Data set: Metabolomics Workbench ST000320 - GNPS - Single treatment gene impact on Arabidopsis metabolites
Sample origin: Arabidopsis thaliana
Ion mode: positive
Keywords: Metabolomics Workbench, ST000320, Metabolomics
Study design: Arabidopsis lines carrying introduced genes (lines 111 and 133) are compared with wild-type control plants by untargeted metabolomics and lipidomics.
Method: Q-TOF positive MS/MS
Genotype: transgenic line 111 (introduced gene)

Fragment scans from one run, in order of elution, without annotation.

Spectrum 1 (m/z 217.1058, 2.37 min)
strong (>30%): 189.056
medium (5-30%): 58.049 134.118 189.107

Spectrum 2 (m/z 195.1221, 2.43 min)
strong (>30%): 45.033 88.936 136.053
medium (5-30%): 69.913 83.095 89.066 100.936 113.089 118.921 175.970

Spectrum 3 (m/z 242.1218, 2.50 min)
strong (>30%): 78.986 106.064
medium (5-30%): 46.062 52.072 106.098 106.142 107.884 153.064

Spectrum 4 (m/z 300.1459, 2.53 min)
strong (>30%): 45.035 89.060 106.062 218.255 221.903 228.131 270.081 282.137 297.207
medium (5-30%): 108.086 128.920 134.857 202.790 209.162 272.975 282.221

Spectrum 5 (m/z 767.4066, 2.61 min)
strong (>30%): 767.410
medium (5-30%): 40.970 103.133 130.161 202.080 212.046 288.156 336.121 351.209 359.927 386.986 469.179 622.865 627.305 682.652 715.696 757.997 759.052

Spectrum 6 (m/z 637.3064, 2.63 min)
strong (>30%): 581.242
medium (5-30%): 393.083 525.183 637.305
weak (<5%): 57.068 147.112 163.013 239.045 337.026 394.103 469.127 514.404 525.340 581.464 581.580 582.248 582.538 590.456

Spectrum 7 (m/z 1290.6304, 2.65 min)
strong (>30%): 637.307
medium (5-30%): 638.300 654.337 654.444 1071.021 1086.590
weak (<5%): 495.577 620.834 620.903 637.428 637.508 641.049 684.097 727.289 758.885 863.697 870.276 1027.545

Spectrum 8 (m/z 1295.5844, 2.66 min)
strong (>30%): 659.291
medium (5-30%): 276.135 295.794 383.334 538.853 569.281 637.312 657.920 658.818 659.386 660.326 660.533 829.653 875.791 902.062 977.435 997.990 1013.134

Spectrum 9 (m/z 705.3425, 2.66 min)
strong (>30%): 69.045
medium (5-30%): 177.161 201.980 336.397 418.252 610.371 644.543
weak (<5%): 99.912 158.006 333.693 364.857 425.434 616.801 624.453 648.864 669.031 679.924 702.712

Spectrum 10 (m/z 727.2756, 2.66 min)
strong (>30%): 659.278
medium (5-30%): 496.388 502.164 659.403 660.547
weak (<5%): 76.021 332.174 384.189 387.178 425.683 493.241 503.037 541.572 616.973 624.171 660.183 673.453 702.610

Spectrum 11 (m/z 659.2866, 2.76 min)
strong (>30%): 386.828 659.284
medium (5-30%): 49.999 141.159 161.952 210.877 300.783 326.742 386.885 428.853 515.140 554.636 564.754 564.897 565.935 606.333 612.814 620.813

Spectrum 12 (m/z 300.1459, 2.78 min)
strong (>30%): 106.061 300.145
medium (5-30%): 51.935 227.091 246.030 252.090 264.112 282.135
weak (<5%): 84.980 117.947 158.809 228.809 231.910

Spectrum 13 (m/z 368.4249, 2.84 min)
strong (>30%): 368.429
medium (5-30%): 43.061 57.073 117.088 184.000 194.949 220.101 227.889 253.111 266.904 285.898 292.796 302.951 324.344 356.330 360.397

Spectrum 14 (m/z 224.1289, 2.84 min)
strong (>30%): 60.078 93.067 122.026
medium (5-30%): 77.048 77.086 92.875 122.081 185.130 218.875

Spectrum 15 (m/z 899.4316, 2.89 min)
strong (>30%): 899.430
medium (5-30%): 126.099 279.869 301.909 363.178 515.212 842.248 886.778
weak (<5%): 134.058 197.976 361.805 458.393 638.190 643.897 656.624 736.390 811.160 811.635

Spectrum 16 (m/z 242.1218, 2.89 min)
strong (>30%): 106.064
medium (5-30%): 178.890 214.085 218.137
weak (<5%): 50.072 59.951 70.988 78.963 93.058 172.069 210.877 237.182

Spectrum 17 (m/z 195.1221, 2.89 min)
strong (>30%): 88.938 96.048 108.052 116.961
medium (5-30%): 41.046 93.939 114.935 116.989 136.072 142.082 166.811

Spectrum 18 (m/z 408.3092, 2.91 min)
strong (>30%): 81.020 94.028 136.065 250.177
medium (5-30%): 57.067 81.075 94.091 192.212 206.143 206.178 222.180 350.994 391.818 406.283
weak (<5%): 108.039 150.090 206.211 334.008

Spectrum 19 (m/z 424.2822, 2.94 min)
strong (>30%): 95.079 149.094 149.125 296.103 370.222
medium (5-30%): 92.885 150.198 158.201 210.102 249.201 265.024 272.131 289.347 317.944 343.227 355.722

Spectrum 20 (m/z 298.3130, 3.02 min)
strong (>30%): 55.050 71.082 88.074 140.138 298.309
medium (5-30%): 45.030 45.062 55.066 57.067 63.059 69.056 71.106 86.004 137.013 151.073 158.151 186.184 187.916

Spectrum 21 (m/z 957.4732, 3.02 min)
strong (>30%): 957.470
medium (5-30%): 85.060 111.990 171.149 245.993 500.335 816.431 849.327 849.542
weak (<5%): 85.075 102.093 213.017 228.787 303.137 312.296 543.655 790.427 834.060

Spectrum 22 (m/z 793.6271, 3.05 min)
strong (>30%): 81.018 221.172 250.180
medium (5-30%): 81.068 94.027 206.116 206.161 220.170 266.174 266.701 294.164 362.288 393.067
weak (<5%): 192.175 266.219 592.890 685.897 776.561

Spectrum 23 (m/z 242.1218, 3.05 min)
strong (>30%): 57.069 106.063
medium (5-30%): 78.982 106.102 106.997 126.151 131.866 137.021 154.075 162.060 178.090 217.088

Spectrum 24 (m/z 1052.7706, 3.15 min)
strong (>30%): 1052.770
medium (5-30%): 89.060 177.115 250.903 265.168 298.797 312.221 371.140 495.530 510.250 529.300 564.900 777.592 1035.756
weak (<5%): 141.857 274.884 510.312 523.664

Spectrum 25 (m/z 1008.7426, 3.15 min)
strong (>30%): 1008.732
medium (5-30%): 69.069 133.082 175.091 226.848 265.155 313.206 357.329 577.458 868.548 991.684
weak (<5%): 81.018 99.112 226.885 269.297 313.292 357.394 977.050

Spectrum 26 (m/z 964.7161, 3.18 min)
strong (>30%): 964.719
medium (5-30%): 57.078 133.084 177.116 205.137 239.940 313.312 342.991 352.893 357.319 420.873 460.821 480.516 624.835 755.634 947.614 947.682
weak (<5%): 357.371

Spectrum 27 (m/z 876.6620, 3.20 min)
strong (>30%): 876.658
medium (5-30%): 57.069 85.099 89.056 99.115 133.084 161.113 175.802 177.115 353.217 421.294 443.221 575.501 709.520 767.766 859.618
weak (<5%): 313.310 383.219

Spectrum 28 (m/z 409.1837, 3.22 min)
strong (>30%): 57.071 116.052 172.114
medium (5-30%): 46.997 55.056 59.991 89.043 128.145 204.088
weak (<5%): 41.042 116.124 116.155 148.019 159.121 162.032 204.176 205.101

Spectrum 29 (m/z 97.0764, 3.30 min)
strong (>30%): 42.033 56.051 97.079
medium (5-30%): 54.032 57.953

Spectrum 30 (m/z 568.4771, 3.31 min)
strong (>30%): 57.069 71.083 89.061 133.080
medium (5-30%): 45.036 73.062 85.105 89.121 117.087 134.091 172.114 177.104 198.168 236.176 269.280 284.245 327.178 450.287

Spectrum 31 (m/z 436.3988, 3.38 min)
strong (>30%): 45.034 89.059 151.091
medium (5-30%): 45.058 71.081 73.065 142.816 149.026 170.148 177.118 206.157 259.258 268.025 269.258 317.935 375.079 379.822 396.090

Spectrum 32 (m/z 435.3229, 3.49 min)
strong (>30%): 45.047
medium (5-30%): 149.015 308.321
weak (<5%): 77.951 149.061 169.903 174.860 247.220 251.276 278.766 292.885 327.370 348.759 350.704 377.988 393.014 393.067 422.654

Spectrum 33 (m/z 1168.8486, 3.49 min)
strong (>30%): 1168.851
medium (5-30%): 87.050 161.111 198.987 226.945 353.205 562.892 743.515 768.283 897.340 964.785 1151.829
weak (<5%): 115.127 471.732 609.463 689.855 701.494 798.142

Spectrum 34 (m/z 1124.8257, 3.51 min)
strong (>30%): 1124.825
medium (5-30%): 133.086 285.151 610.439 1000.615 1044.574 1084.565
weak (<5%): 268.885 341.322 382.827 454.554 535.986 610.498 678.993 868.933 874.722 1036.618 1077.668

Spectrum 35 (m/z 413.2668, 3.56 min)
strong (>30%): 59.068 97.102 105.018 413.262
medium (5-30%): 41.024 82.911 91.052 126.016 179.941 240.271 243.161 247.013 281.834 295.145 295.199 304.018 335.038 374.812

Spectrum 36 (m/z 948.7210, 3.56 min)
strong (>30%): 948.717
medium (5-30%): 89.060 97.099 117.089 133.085 175.092 177.117 221.129 265.160 468.245 931.681
weak (<5%): 89.090 95.049 141.155 309.183 353.214 688.908 931.772

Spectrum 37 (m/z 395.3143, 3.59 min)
strong (>30%): 395.319
medium (5-30%): 60.004 80.085 82.979 89.067 162.849 199.133 252.231 270.126 273.953 289.347 308.330 311.941 312.785 337.074 376.136 376.894

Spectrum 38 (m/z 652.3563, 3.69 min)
strong (>30%): 509.191 621.322
medium (5-30%): 176.024 283.235 286.112 322.766 334.259 335.167 407.326 433.134 466.196 466.548 478.268 502.353 509.272 565.274 591.434 622.275

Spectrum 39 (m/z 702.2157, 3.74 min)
strong (>30%): 223.060 281.049 341.016 355.070 371.100 429.095
medium (5-30%): 147.069 221.082 267.008 297.087 445.120 446.116
weak (<5%): 59.047 73.049 207.022 226.951 342.012 613.988

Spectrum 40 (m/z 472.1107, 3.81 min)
strong (>30%): 116.053 172.111 173.115
medium (5-30%): 41.043 57.069 58.073 59.995 116.085 171.211 212.071 284.731 325.310 356.058 376.671 435.701 438.501 449.776
weak (<5%): 360.713

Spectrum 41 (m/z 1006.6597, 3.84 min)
strong (>30%): 599.317 709.317 765.389 821.445 1006.660
medium (5-30%): 471.231 543.258 635.236 653.254 655.350 655.395 691.292 709.449 711.435 747.355 748.363 803.436 822.420

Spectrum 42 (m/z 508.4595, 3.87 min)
strong (>30%): 57.073 83.089 89.060 97.106
medium (5-30%): 80.028 85.104 89.087 133.092 155.053 197.838 227.257 230.891 311.100 339.130 339.839 354.379 378.715 421.217

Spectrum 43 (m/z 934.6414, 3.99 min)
strong (>30%): 527.296 637.298 675.348 693.363 731.411 749.423 934.639
medium (5-30%): 415.179 471.240 563.219 581.229 583.372 619.280 750.432 787.478 805.479
weak (<5%): 693.079 843.545

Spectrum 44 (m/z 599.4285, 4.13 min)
strong (>30%): 98.904 109.103 136.847 151.153 230.279 238.227 287.776 287.825 305.292 393.328 422.369 422.465 437.965 504.725 523.138 566.762 582.559
medium (5-30%): 260.221

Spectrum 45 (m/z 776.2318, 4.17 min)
strong (>30%): 355.068 371.104 445.115
medium (5-30%): 149.042 161.123 207.033 223.059 266.990 281.051 282.038 297.073 341.017 429.091 467.111 503.101
weak (<5%): 147.064 355.181 504.096

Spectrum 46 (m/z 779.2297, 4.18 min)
strong (>30%): 184.079 282.058 357.067 358.061 373.097 431.088 442.296
medium (5-30%): 266.992 274.906 283.050 283.092 284.047 356.064 372.107 374.101 431.177 446.121 527.282

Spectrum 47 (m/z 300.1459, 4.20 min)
strong (>30%): 90.084 106.067 136.085
medium (5-30%): 50.930 69.082 121.023 136.160 152.872 165.118 236.079 241.138 262.102 262.155 262.221 286.267

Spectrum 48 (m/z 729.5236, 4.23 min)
strong (>30%): 184.074
medium (5-30%): 185.078 729.532
weak (<5%): 86.100 124.996 155.978 184.171 215.245 247.871 264.772 326.669 349.817 379.274 464.547 522.613 572.712 610.436 694.406

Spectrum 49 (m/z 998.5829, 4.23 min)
strong (>30%): 216.883 234.862 269.309 276.097 279.064 300.951 378.825 517.111 521.223 555.726 583.111 727.839 854.067 856.318 879.978 914.742 976.132 976.256

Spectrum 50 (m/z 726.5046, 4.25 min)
strong (>30%): 89.058 597.490
medium (5-30%): 87.041 89.089 133.088 143.921 169.022 529.225 720.993
weak (<5%): 109.053 149.147 188.807 268.109 309.369 319.236 370.719 642.556 680.356

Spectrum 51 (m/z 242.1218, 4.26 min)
strong (>30%): 106.066 162.084
medium (5-30%): 53.987 87.868 93.057 93.979 106.096 109.099 109.116 115.848 116.926 137.000 139.981 168.975 192.941 209.212 214.748

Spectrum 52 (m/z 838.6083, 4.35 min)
strong (>30%): 184.069 780.550
medium (5-30%): 124.995 184.194 246.906 479.381 780.731
weak (<5%): 184.847 223.832 265.268 339.373 351.371 393.303 523.729 620.465 644.442 781.460 791.746

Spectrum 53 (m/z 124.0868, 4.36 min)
strong (>30%): 42.032 82.047 83.064 124.084
medium (5-30%): 42.068 66.039 68.005 90.947 93.892 93.913

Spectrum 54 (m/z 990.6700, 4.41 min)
strong (>30%): 583.338 637.256 693.336 749.401 990.668
medium (5-30%): 101.060 200.897 212.817 259.168 260.191 372.126 472.211 527.334 639.374 675.349 731.428 793.804 827.790

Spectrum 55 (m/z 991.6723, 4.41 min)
strong (>30%): 146.106 471.201 527.266 555.917 637.262 638.267 693.335 694.303 917.215 991.661
medium (5-30%): 563.236 583.329 639.389 657.939 675.334 695.449 750.382 806.456

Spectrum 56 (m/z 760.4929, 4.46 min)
strong (>30%): 164.006 717.440 760.485
medium (5-30%): 116.908 186.878 216.117 312.195 341.257 455.214 601.676 619.457 620.453 683.974 689.619 718.445
weak (<5%): 515.091 561.803 593.728

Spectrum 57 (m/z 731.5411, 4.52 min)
strong (>30%): 184.074
medium (5-30%): 144.110 185.080
weak (<5%): 45.032 86.090 132.977 138.037 184.153 185.145 200.125 258.233 260.916 318.878 446.120 469.293 521.353 521.404 612.003

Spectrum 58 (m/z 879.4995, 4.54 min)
strong (>30%): 601.512 879.493
medium (5-30%): 124.121 286.987 328.394 354.403 531.081 581.280 583.026 602.522 611.053 620.459 661.223
weak (<5%): 287.039 474.952 577.353 578.013 693.802

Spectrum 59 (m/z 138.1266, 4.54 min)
strong (>30%): 80.046 80.071 93.067
medium (5-30%): 93.112

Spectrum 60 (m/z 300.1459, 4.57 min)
strong (>30%): 45.031 51.023 93.053 106.064 300.145
medium (5-30%): 59.990 91.005 94.872 112.948 122.840 194.773 202.781 202.811 204.963 223.110 239.977 240.114 244.210

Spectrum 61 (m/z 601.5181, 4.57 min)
strong (>30%): 69.068 81.064 133.084 135.114 263.231 265.253 383.173 601.515
medium (5-30%): 81.090 95.080 146.178 149.126 183.159 265.164 321.273 336.228 383.211 406.331

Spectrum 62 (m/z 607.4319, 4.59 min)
strong (>30%): 607.431
medium (5-30%): 234.933 307.222 335.153 342.866 413.283 540.343
weak (<5%): 64.020 231.292 249.139 313.987 335.932 399.366 413.318 490.398 570.637 586.443 605.513

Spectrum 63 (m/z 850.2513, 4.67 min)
strong (>30%): 281.051 355.069 371.105 429.089
medium (5-30%): 167.048 223.057 282.037 297.075 341.015 341.121 355.185 445.118 445.177 446.120 503.095 518.503 645.478
weak (<5%): 415.022

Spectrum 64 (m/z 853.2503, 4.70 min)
strong (>30%): 150.045 150.074 225.059 227.180 266.993 283.052 356.069 357.084 358.075 371.111 372.098 575.491 650.769
medium (5-30%): 281.312 284.911 299.206 423.284 713.686

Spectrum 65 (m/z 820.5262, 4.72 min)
strong (>30%): 162.958 637.469 761.448 820.533
medium (5-30%): 128.862 187.185 412.855 422.324 443.851 590.638 605.771 615.825 636.687 640.196 762.763 779.497 793.800 813.044

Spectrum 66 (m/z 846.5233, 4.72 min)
strong (>30%): 778.531
medium (5-30%): 45.034 300.126 696.089 719.460 729.256 759.316 779.531 802.368
weak (<5%): 56.063 136.967 294.786 407.081 490.136 572.547 770.587 781.067 803.084

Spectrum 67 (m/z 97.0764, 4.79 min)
strong (>30%): 56.051
medium (5-30%): 50.523 54.037 66.503 79.731 82.201 84.313

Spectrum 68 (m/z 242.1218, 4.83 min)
strong (>30%): 59.048 106.070 132.024 149.118 154.059 242.118
medium (5-30%): 47.070 79.024 95.094 96.040 140.894 150.056 160.136 165.946 186.063 192.248 239.062

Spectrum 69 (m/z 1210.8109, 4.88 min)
strong (>30%): 259.167 951.510 1007.579
medium (5-30%): 260.171 673.358 729.393 783.338 785.468 839.390 895.474 899.548 899.651 913.492 1007.690 1008.555 1063.664 1119.713 1175.883

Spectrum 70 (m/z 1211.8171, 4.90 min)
strong (>30%): 259.162
medium (5-30%): 58.027 236.812 260.172 469.216 617.268 803.474 839.402 842.496 952.503 1007.580 1008.595 1063.641 1064.637 1082.637 1119.676 1120.714 1176.754

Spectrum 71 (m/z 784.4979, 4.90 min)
strong (>30%): 184.072 784.488
medium (5-30%): 60.081 664.438
weak (<5%): 98.996 185.078 186.151 231.007 265.071 463.213 505.222 521.721 532.759 559.670 561.915 606.871 641.073 702.635

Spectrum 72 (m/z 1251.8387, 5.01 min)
strong (>30%): 59.063
medium (5-30%): 55.977 179.806 263.969 274.019 316.903 325.134 382.435 439.228 513.111 528.658 716.870 822.093 836.598 1022.075 1146.117 1184.679 1188.743

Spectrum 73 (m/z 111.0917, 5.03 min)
strong (>30%): 56.048 81.046 96.067 111.092
medium (5-30%): 95.061

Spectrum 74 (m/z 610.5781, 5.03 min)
strong (>30%): 283.268 610.573
medium (5-30%): 60.062 133.078 255.236 283.316 311.287 406.845 506.276 544.167
weak (<5%): 60.080 64.984 113.872 312.316 329.215 383.716 406.897 526.585
